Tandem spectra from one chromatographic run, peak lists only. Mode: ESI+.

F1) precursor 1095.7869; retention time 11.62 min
mass/charge I(rel)
62.9262 0.012
103.8820 0.018
165.9884 0.011
283.2623 0.030
385.1709 0.043
386.1791 0.022
879.9901 0.020
933.5566 0.015
1022.4838 0.011
1095.7806 1.000

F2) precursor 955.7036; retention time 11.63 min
mass/charge I(rel)
321.2393 0.040
323.3024 0.018
385.1731 0.028
397.1089 0.014
532.8902 0.013
593.3764 0.078
657.5018 0.050
658.4942 0.021
826.5844 0.012
955.6989 1.000

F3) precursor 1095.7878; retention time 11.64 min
mass/charge I(rel)
67.9145 0.013
134.0422 0.012
283.2642 0.029
307.2605 0.013
342.2004 0.011
386.1805 0.014
509.9647 0.012
827.8957 0.013
951.8074 0.013
1095.7810 1.000

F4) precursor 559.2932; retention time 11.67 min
mass/charge I(rel)
559.2913 1.000

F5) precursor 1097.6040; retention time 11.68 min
mass/charge I(rel)
371.1620 0.466
443.3537 0.468
446.0725 0.532
533.4943 0.505
560.2871 1.000
638.1809 0.480
717.0496 0.471
785.2296 0.508
954.0331 0.690
954.3725 0.517

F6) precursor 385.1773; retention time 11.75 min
mass/charge I(rel)
385.1761 1.000
385.2899 0.103

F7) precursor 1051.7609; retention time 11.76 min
mass/charge I(rel)
444.4093 0.005
786.1295 0.005
861.1151 0.005
865.8387 0.005
1038.9502 0.005
1051.7554 1.000

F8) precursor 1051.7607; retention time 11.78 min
mass/charge I(rel)
118.0693 0.006
254.1636 0.006
397.9524 0.007
554.5228 0.006
583.8267 0.006
596.8560 0.007
691.3654 0.006
819.6832 0.007
858.3890 0.006
1051.7551 1.000

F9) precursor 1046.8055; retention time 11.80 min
mass/charge I(rel)
81.0693 0.038
95.0849 0.060
109.1005 0.034
289.2516 0.024
307.2617 0.492
308.2647 0.055
309.2773 1.000
310.2806 0.113

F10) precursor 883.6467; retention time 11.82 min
mass/charge I(rel)
125.8751 0.012
128.9916 0.009
137.9776 0.009
182.9012 0.009
230.7521 0.010
374.9967 0.009
683.4573 0.023
700.3911 0.008
719.8713 0.008
883.6426 1.000

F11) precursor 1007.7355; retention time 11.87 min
mass/charge I(rel)
128.8246 0.008
202.1059 0.007
411.3932 0.005
455.1631 0.005
552.1560 0.006
646.1265 0.005
1007.7301 1.000

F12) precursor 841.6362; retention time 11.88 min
mass/charge I(rel)
227.1996 0.015
228.2035 0.011
841.6320 1.000

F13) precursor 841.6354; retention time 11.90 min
mass/charge I(rel)
841.6319 1.000
841.8320 0.028

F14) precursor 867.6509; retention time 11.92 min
mass/charge I(rel)
311.2920 0.009
704.5262 0.008
721.0335 0.006
867.6470 1.000

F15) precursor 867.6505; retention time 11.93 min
mass/charge I(rel)
227.2008 0.005
343.8341 0.005
702.5333 0.008
704.5335 0.012
753.8859 0.005
856.7419 0.007
867.6476 1.000

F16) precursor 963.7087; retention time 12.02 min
mass/charge I(rel)
283.2635 0.010
307.2639 0.008
658.4532 0.005
681.2614 0.005
906.2439 0.005
963.7040 1.000

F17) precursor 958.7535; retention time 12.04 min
mass/charge I(rel)
81.0692 0.048
95.0848 0.052
109.1004 0.039
123.1159 0.025
137.1317 0.022
289.2509 0.026
307.2612 0.436
308.2645 0.138
309.2768 1.000
310.2801 0.276

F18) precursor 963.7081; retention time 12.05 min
mass/charge I(rel)
240.7857 0.005
963.7035 1.000

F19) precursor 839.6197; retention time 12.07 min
mass/charge I(rel)
227.2001 0.016
455.1632 0.015
575.4048 0.014
576.4111 0.040
584.2479 0.010
639.4413 0.025
640.4341 0.009
656.3708 0.017
695.4993 0.010
839.6159 1.000

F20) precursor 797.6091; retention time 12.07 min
mass/charge I(rel)
517.2741 0.007
797.6065 1.000

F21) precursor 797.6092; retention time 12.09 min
mass/charge I(rel)
517.2678 0.008
797.6061 1.000

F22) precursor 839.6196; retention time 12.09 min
mass/charge I(rel)
227.1985 0.021
455.1594 0.012
456.1606 0.015
575.4021 0.020
576.4151 0.034
639.4306 0.023
640.4341 0.013
655.3622 0.014
656.3680 0.020
839.6156 1.000

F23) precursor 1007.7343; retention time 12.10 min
mass/charge I(rel)
58.9107 0.010
61.9565 0.010
135.0302 0.011
173.1028 0.009
182.9888 0.011
256.8100 0.011
680.8823 0.011
807.0284 0.011
880.8701 0.011
1007.7301 1.000

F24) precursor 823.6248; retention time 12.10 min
mass/charge I(rel)
240.2735 0.009
370.9116 0.006
385.1750 0.035
450.9569 0.006
463.1830 0.012
604.4655 0.005
670.8702 0.005
683.7623 0.006
742.9152 0.006
823.6224 1.000

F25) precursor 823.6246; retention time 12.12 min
mass/charge I(rel)
385.1770 0.039
463.1861 0.018
823.6229 1.000

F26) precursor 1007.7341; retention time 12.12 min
mass/charge I(rel)
61.9956 0.010
87.9315 0.009
195.7802 0.009
205.1922 0.009
285.0337 0.010
372.2398 0.009
396.8771 0.009
409.9523 0.015
770.9200 0.012
1007.7306 1.000

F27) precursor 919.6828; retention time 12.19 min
mass/charge I(rel)
133.9114 0.008
235.9704 0.007
283.2624 0.017
307.2645 0.007
337.0826 0.007
492.8838 0.007
592.3192 0.014
657.1909 0.007
754.5414 0.007
919.6791 1.000

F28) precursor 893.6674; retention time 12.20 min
mass/charge I(rel)
121.1199 0.011
160.9678 0.011
167.9845 0.013
176.8888 0.011
463.7260 0.011
689.2364 0.014
709.8177 0.011
893.6639 1.000

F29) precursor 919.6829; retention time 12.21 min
mass/charge I(rel)
283.2621 0.005
307.2610 0.008
919.6785 1.000

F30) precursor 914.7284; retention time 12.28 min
mass/charge I(rel)
95.0847 0.037
127.0032 0.035
166.0104 0.037
183.9290 0.038
204.9588 0.053
307.2610 0.539
309.2772 1.000
424.7250 0.037
599.3307 0.053
842.7592 0.047

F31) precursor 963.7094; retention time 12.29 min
mass/charge I(rel)
67.8819 0.008
136.8907 0.008
173.8528 0.008
671.7018 0.008
963.7039 1.000

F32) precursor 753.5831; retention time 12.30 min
mass/charge I(rel)
470.2734 0.008
471.2759 0.009
472.2799 0.006
524.3104 0.006
753.5796 1.000

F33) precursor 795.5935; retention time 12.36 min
mass/charge I(rel)
227.2001 0.027
411.1365 0.013
531.3826 0.013
532.3859 0.029
533.3880 0.012
595.4148 0.027
596.4111 0.014
612.3476 0.018
651.4677 0.013
795.5911 1.000

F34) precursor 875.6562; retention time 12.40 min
mass/charge I(rel)
127.9912 0.006
131.9702 0.006
279.9416 0.005
307.2608 0.006
393.2033 0.006
430.5079 0.007
603.2052 0.014
709.1921 0.006
840.1563 0.008
875.6513 1.000

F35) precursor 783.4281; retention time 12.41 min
mass/charge I(rel)
270.9841 0.124
273.1782 0.103
329.0256 0.068
555.2170 1.000
556.2203 0.236
783.4235 0.381

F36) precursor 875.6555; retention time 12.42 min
mass/charge I(rel)
160.0862 0.007
230.8504 0.005
283.2594 0.008
603.2085 0.011
875.6526 1.000

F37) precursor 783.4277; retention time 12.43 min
mass/charge I(rel)
270.9840 0.105
273.1783 0.086
329.0257 0.046
555.2169 1.000
556.2202 0.235
557.2188 0.021
783.4236 0.460

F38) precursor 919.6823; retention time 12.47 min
mass/charge I(rel)
83.0242 0.009
177.1255 0.010
282.1858 0.010
442.8296 0.014
532.5590 0.009
586.8076 0.010
610.9954 0.009
618.0884 0.010
795.0743 0.011
919.6786 1.000

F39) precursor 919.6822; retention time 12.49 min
mass/charge I(rel)
50.9801 0.008
57.0516 0.008
150.1927 0.008
385.9795 0.008
447.7382 0.009
652.3922 0.010
676.1589 0.008
691.0423 0.008
881.8526 0.011
919.6779 1.000

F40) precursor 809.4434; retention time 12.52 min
mass/charge I(rel)
270.9844 0.199
273.1783 0.079
283.2610 0.026
299.1942 0.103
329.0258 0.092
555.2177 1.000
556.2203 0.154
581.2333 0.622
582.2355 0.096
809.4403 0.764

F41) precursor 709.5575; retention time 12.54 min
mass/charge I(rel)
708.5810 0.015
709.5540 1.000

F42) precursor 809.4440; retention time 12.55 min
mass/charge I(rel)
270.9840 0.170
273.1781 0.072
288.9944 0.033
299.1938 0.084
329.0266 0.087
555.2172 1.000
556.2194 0.100
581.2324 0.616
582.2350 0.070
809.4388 0.964

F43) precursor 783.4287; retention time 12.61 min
mass/charge I(rel)
270.9842 0.115
273.1786 0.093
288.9956 0.020
329.0261 0.057
555.2172 1.000
556.2207 0.221
783.4241 0.465

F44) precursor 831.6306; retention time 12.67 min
mass/charge I(rel)
56.9297 0.006
107.9115 0.006
125.8729 0.007
289.8588 0.007
310.1304 0.006
311.1581 0.007
413.7689 0.010
555.2177 0.006
639.4323 0.010
831.6267 1.000

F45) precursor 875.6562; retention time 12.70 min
mass/charge I(rel)
82.0317 0.008
186.1684 0.009
235.7471 0.009
291.2173 0.009
454.0770 0.010
472.8693 0.008
498.7574 0.009
592.5432 0.013
695.5538 0.009
875.6522 1.000

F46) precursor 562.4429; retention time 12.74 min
mass/charge I(rel)
87.9830 0.018
156.2034 0.018
317.6697 0.019
334.2333 0.298
343.0348 0.021
431.2741 0.023
437.9517 0.018
471.2569 0.055
477.1993 0.031
562.4492 1.000

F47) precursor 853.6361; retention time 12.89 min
mass/charge I(rel)
78.9543 0.009
95.0401 0.008
360.2084 0.008
360.7825 0.008
414.8492 0.009
509.0352 0.008
527.6961 0.012
536.5771 0.009
551.4527 0.008
853.6318 1.000

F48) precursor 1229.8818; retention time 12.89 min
mass/charge I(rel)
145.1412 0.050
165.0252 0.043
451.3810 0.051
484.2220 0.042
523.3474 0.043
571.6346 0.050
694.0294 0.044
984.8580 0.040
1199.4231 0.049
1229.8745 1.000

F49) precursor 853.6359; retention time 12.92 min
mass/charge I(rel)
83.9557 0.009
91.9198 0.010
118.1134 0.016
171.1059 0.009
199.0576 0.010
468.1658 0.009
625.6653 0.009
643.0052 0.011
743.6313 0.009
853.6316 1.000

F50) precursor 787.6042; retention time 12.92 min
mass/charge I(rel)
184.0558 0.010
198.9735 0.023
296.1431 0.011
325.2318 0.030
351.2501 0.020
561.4466 0.105
592.7163 0.010
695.0121 0.010
780.4476 0.010
787.6012 1.000

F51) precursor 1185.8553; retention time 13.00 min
mass/charge I(rel)
156.2034 0.026
260.0357 0.024
310.2805 0.028
417.9348 0.026
629.9210 0.025
734.0458 0.026
892.5430 0.025
892.6907 0.026
1014.0978 0.024
1185.8494 1.000

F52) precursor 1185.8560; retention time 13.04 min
mass/charge I(rel)
161.9622 0.020
439.9594 0.022
455.3156 0.022
488.8784 0.024
730.5295 0.030
732.6503 0.022
861.2169 0.023
968.9777 0.028
1073.5758 0.022
1185.8490 1.000

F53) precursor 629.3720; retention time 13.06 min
mass/charge I(rel)
600.3325 0.005
629.3690 1.000

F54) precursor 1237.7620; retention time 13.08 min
mass/charge I(rel)
629.3689 0.532
630.3718 1.000
631.3751 0.529

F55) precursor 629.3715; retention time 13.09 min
mass/charge I(rel)
629.3694 1.000

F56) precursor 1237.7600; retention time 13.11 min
mass/charge I(rel)
537.2788 0.023
629.3688 0.528
630.3723 1.000
631.3754 0.555
671.4066 0.023

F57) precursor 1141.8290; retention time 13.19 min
mass/charge I(rel)
253.0461 0.010
465.5627 0.010
489.3832 0.014
525.0174 0.010
754.6210 0.012
801.6065 0.010
835.4933 0.011
876.3623 0.010
887.7198 0.010
1141.8221 1.000

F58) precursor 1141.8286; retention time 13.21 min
mass/charge I(rel)
87.9008 0.007
119.9304 0.007
147.0015 0.008
317.7620 0.007
480.9547 0.008
491.9637 0.007
634.3991 0.008
777.5673 0.008
1128.6562 0.008
1141.8235 1.000

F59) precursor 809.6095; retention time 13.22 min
mass/charge I(rel)
270.9854 0.014
273.1796 0.009
329.0256 0.009
393.1075 0.006
555.2173 0.080
556.2165 0.021
581.2316 0.058
582.2401 0.020
752.4663 0.006
809.6047 1.000

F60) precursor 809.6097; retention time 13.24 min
mass/charge I(rel)
270.9843 0.030
273.1775 0.013
299.1927 0.009
329.0255 0.007
555.2183 0.086
556.2216 0.030
581.2341 0.061
582.2360 0.022
723.5167 0.008
809.6053 1.000

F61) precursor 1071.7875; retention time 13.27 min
mass/charge I(rel)
84.8979 0.008
113.0615 0.008
234.0439 0.008
282.7951 0.012
310.7779 0.009
372.9011 0.009
736.6137 0.009
755.1066 0.009
965.7001 0.011
1071.7817 1.000

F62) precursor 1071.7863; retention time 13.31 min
mass/charge I(rel)
87.9161 0.008
143.1533 0.008
272.2874 0.008
300.9278 0.008
327.1925 0.008
474.3947 0.008
571.6105 0.009
614.7779 0.015
627.6309 0.008
1071.7814 1.000

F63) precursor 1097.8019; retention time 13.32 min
mass/charge I(rel)
63.0433 0.014
78.9477 0.014
103.1093 0.014
119.8557 0.014
122.8409 0.014
126.0139 0.015
235.9366 0.016
310.1712 0.015
807.7590 0.015
1097.7960 1.000

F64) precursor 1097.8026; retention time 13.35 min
mass/charge I(rel)
56.0766 0.011
203.1265 0.010
219.8989 0.016
397.1308 0.011
632.3493 0.012
652.6342 0.011
664.7161 0.017
788.1047 0.013
963.1570 0.012
1097.7966 1.000

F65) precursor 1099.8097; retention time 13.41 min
mass/charge I(rel)
129.0062 0.014
222.8066 0.019
242.7793 0.017
339.9729 0.014
365.9884 0.017
472.3746 0.014
753.3171 0.016
779.5497 0.019
789.0160 0.014
1099.8042 1.000

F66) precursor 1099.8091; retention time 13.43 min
mass/charge I(rel)
129.8241 0.017
168.9157 0.016
173.9174 0.016
180.0946 0.025
258.2952 0.020
322.0294 0.018
493.3108 0.019
546.5321 0.018
1043.4564 0.019
1099.8029 1.000

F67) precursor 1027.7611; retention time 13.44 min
mass/charge I(rel)
180.8502 0.011
207.9205 0.011
271.2012 0.011
288.8394 0.011
298.1636 0.011
364.7307 0.011
432.0709 0.011
597.5355 0.011
779.4511 0.010
1027.7554 1.000

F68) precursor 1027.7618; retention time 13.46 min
mass/charge I(rel)
50.9572 0.006
125.8714 0.006
152.0200 0.006
176.8296 0.007
262.7533 0.006
262.7768 0.006
458.4442 0.006
737.7152 0.007
936.6215 0.007
1027.7563 1.000

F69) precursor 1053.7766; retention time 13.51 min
mass/charge I(rel)
72.9328 0.015
95.9399 0.013
241.2989 0.014
280.9043 0.013
361.1944 0.013
512.2661 0.013
522.3356 0.020
683.8218 0.014
947.1381 0.013
1053.7698 1.000

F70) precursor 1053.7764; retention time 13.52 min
mass/charge I(rel)
146.1495 0.010
281.0386 0.009
311.2908 0.009
377.8753 0.011
513.4745 0.009
675.7020 0.009
775.3647 0.010
793.1939 0.009
940.6677 0.010
1053.7709 1.000

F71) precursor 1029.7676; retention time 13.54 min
mass/charge I(rel)
76.8854 0.034
172.0147 0.036
200.2287 0.031
229.8726 0.035
261.0194 0.033
343.1110 0.032
388.4579 0.032
400.4272 0.032
818.7783 0.032
1029.7640 1.000

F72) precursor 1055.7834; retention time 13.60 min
mass/charge I(rel)
512.1240 0.013
593.1938 0.014
651.7499 0.015
1053.7670 0.053
1055.7780 1.000

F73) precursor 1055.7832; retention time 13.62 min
mass/charge I(rel)
674.7687 0.015
1053.7777 0.073
1055.7773 1.000

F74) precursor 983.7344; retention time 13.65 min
mass/charge I(rel)
91.0966 0.014
260.7192 0.013
348.7834 0.014
397.8602 0.015
530.8511 0.014
558.9825 0.014
591.4437 0.014
772.2677 0.013
829.9513 0.014
983.7285 1.000

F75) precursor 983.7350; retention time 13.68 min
mass/charge I(rel)
132.1139 0.006
203.9088 0.007
205.2100 0.007
509.5085 0.007
631.3420 0.006
680.9881 0.007
701.8034 0.007
946.0753 0.009
961.3357 0.006
983.7299 1.000

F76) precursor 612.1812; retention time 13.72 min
mass/charge I(rel)
91.0566 0.358
167.0545 0.226
239.0937 0.418
285.0078 0.304
287.0059 0.215
299.0598 0.305
301.0572 0.275
355.0680 0.594
356.0686 0.389
357.0658 1.000

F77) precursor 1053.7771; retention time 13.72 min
mass/charge I(rel)
129.9739 0.016
185.0191 0.019
187.8150 0.024
190.8469 0.018
199.1671 0.017
738.2581 0.016
769.5475 0.017
975.7865 0.019
976.0044 0.017
1053.7719 1.000

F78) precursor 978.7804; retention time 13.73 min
mass/charge I(rel)
283.2614 1.000
284.2647 0.136
309.2769 0.855
310.2802 0.138

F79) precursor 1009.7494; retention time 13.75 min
mass/charge I(rel)
75.0794 0.008
77.9638 0.009
107.0618 0.009
433.8273 0.008
477.8457 0.010
664.8348 0.008
831.5544 0.009
835.2072 0.009
924.3240 0.008
1009.7457 1.000

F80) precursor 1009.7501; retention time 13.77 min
mass/charge I(rel)
60.8888 0.006
75.8783 0.010
148.0263 0.007
229.8457 0.008
250.9676 0.007
447.4959 0.006
992.5187 0.012
1009.7456 1.000

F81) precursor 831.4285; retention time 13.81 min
mass/charge I(rel)
270.9840 0.241
299.0591 0.121
321.1779 0.127
329.0257 0.107
355.0676 0.151
555.2169 1.000
556.2198 0.240
603.2165 0.595
604.2202 0.161
831.4229 0.721

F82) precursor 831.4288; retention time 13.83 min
mass/charge I(rel)
270.9846 0.207
299.0602 0.111
321.1786 0.127
329.0258 0.114
355.0681 0.123
555.2177 1.000
556.2205 0.243
603.2177 0.702
604.2208 0.180
831.4244 0.741

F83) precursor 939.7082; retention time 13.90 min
mass/charge I(rel)
59.0675 0.015
370.9111 0.013
453.1515 0.020
487.9059 0.013
939.7033 1.000

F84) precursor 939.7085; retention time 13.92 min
mass/charge I(rel)
57.9703 0.009
85.9740 0.009
157.0516 0.010
182.8803 0.009
229.0031 0.009
291.1837 0.009
325.0549 0.009
429.9880 0.009
511.0859 0.009
939.7045 1.000

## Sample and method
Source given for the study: environmental samples
Instrument: LTQ Orbitrap Elite
Study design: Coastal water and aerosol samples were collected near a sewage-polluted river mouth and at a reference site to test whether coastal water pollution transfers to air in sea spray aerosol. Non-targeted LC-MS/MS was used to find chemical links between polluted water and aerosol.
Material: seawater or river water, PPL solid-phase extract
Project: IB2020 Ocean-Air transport Non-targted MS/MS pos/neg mode (Full Dataset)
Accession: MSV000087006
